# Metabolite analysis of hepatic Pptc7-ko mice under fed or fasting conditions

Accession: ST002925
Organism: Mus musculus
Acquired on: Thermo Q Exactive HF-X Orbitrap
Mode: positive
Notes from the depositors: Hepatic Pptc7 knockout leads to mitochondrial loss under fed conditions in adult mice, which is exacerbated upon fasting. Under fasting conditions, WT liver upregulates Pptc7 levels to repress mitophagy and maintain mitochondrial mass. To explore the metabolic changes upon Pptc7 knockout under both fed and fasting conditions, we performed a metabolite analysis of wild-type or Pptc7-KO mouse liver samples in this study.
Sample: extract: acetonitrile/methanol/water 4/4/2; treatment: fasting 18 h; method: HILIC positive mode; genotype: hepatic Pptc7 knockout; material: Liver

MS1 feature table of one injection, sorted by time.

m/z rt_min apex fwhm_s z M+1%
245.0630 10.30 3.9e5 2 - -
245.1491 10.30 3.7e5 4 - -
422.1832 10.30 3.5e5 3 - -
147.0762 10.30 3.4e5 4 - -
122.0812 10.30 3.2e5 16 - -
247.1285 10.31 1.2e6 4 - -
74.0970 10.31 1.1e6 12 - -
197.0893 10.31 1.0e6 5 - -
132.1018 10.32 2.8e6 9 1 5
688.1130 10.32 2.5e6 4 1 23
88.0761 10.32 2.0e6 12 1 6
70.0657 10.32 1.4e6 4 - -
157.0606 10.32 8.5e5 9 - -
161.0918 10.32 8.0e5 4 - -
710.0946 10.32 4.3e5 5 - -
792.5310 10.32 4.0e5 4 1 78
146.0810 10.32 3.9e5 17 - -
371.1127 10.32 3.8e5 6 - -
649.1036 10.32 3.6e5 4 - -
102.0553 10.33 3.6e6 5 1 5
74.0606 10.33 2.3e6 5 1 5
359.2030 10.33 1.3e6 4 - -
664.1150 10.33 1.2e6 4 1 25
114.0663 10.33 9.1e5 11 - -
378.1499 10.33 8.2e5 5 - -
400.1321 10.33 6.4e5 4 - -
246.1445 10.33 5.1e5 4 - -
180.1016 10.33 2.9e5 7 - -
205.0082 10.33 2.8e5 5 - -
340.1749 10.34 3.0e6 4 1 16
85.0288 10.34 1.6e6 4 - -
257.1238 10.34 1.1e6 5 - -
382.1702 10.34 5.9e5 8 1 22
838.1632 10.35 1.6e6 4 1 32
766.5156 10.35 1.3e6 5 1 52
386.2165 10.35 1.2e6 5 1 22
518.2742 10.35 4.5e5 5 1 33
374.2166 10.35 4.3e5 4 - -
245.0740 10.36 4.3e5 3 - -
145.0969 10.37 5.6e5 5 - -
120.0476 10.37 2.9e5 10 - -
133.0606 10.38 3.2e6 4 1 5
101.0713 10.38 5.1e5 12 - -
367.1427 10.39 1.5e6 5 1 18
131.0814 10.39 1.2e6 4 - -
138.0579 10.39 1.0e6 9 - -
170.0920 10.39 7.0e5 4 - -
134.0186 10.39 4.7e5 4 - -
752.4996 10.39 3.9e5 5 1 52
377.1217 10.39 3.6e5 4 - -
685.4342 10.39 3.3e5 11 - -
117.0659 10.39 3.1e5 5 - -
276.1258 10.40 1.3e6 4 1 9
721.5056 10.40 1.2e6 10 1 48
126.1025 10.40 9.1e5 13 - -
473.2638 10.40 5.0e5 8 1 40
246.0789 10.40 4.6e5 4 - -
230.2473 10.40 4.4e5 12 - -
144.1127 10.40 3.3e5 4 - -
194.1173 10.41 3.5e6 5 1 14
162.1122 10.41 1.9e6 7 1 8
217.1179 10.41 3.7e5 3 - -
288.2891 10.41 3.6e5 23 - -
310.0560 10.42 1.6e6 6 1 8
348.0893 10.43 4.6e5 6 - -
148.0788 10.44 3.0e6 7 1 7
132.4488 10.44 1.0e6 6 - -
131.7067 10.44 9.2e5 5 - -
308.0977 10.44 4.8e5 5 - -
326.1075 10.45 1.4e6 5 1 16
322.1061 10.45 1.3e6 5 - -
419.1434 10.45 1.2e6 3 - -
290.0864 10.45 9.7e5 5 1 14
441.1253 10.45 4.6e5 3 - -
272.0791 10.45 4.0e5 5 - -
115.0504 10.45 3.3e5 7 - -
176.0405 10.46 5.4e5 5 - -
190.1294 10.46 5.0e5 4 - -
131.3058 10.46 3.5e5 5 - -
170.0323 10.47 1.7e6 4 - -
292.1748 10.47 1.5e6 7 1 15
285.1275 10.47 1.0e6 4 - -
131.7052 10.47 8.1e5 7 - -
132.4507 10.47 6.8e5 6 - -
264.1424 10.47 4.6e5 4 - -
87.0793 10.47 3.6e5 4 - -
195.0849 10.47 3.4e5 4 - -
230.0445 10.47 2.9e5 4 - -
267.1368 10.48 1.2e6 7 - -
398.2060 10.48 9.4e5 3 - -
297.1110 10.48 8.5e5 5 - -
210.0538 10.48 8.5e5 6 - -
177.0743 10.48 5.1e5 4 - -
333.2094 10.48 4.4e5 6 - -
379.1196 10.48 3.9e5 2 - -
546.2799 10.48 3.6e5 8 - -
87.0557 10.49 2.9e5 7 - -
72.0560 10.50 3.0e5 4 - -
332.2061 10.51 2.6e6 7 - -
204.0864 10.51 1.8e6 4 1 10
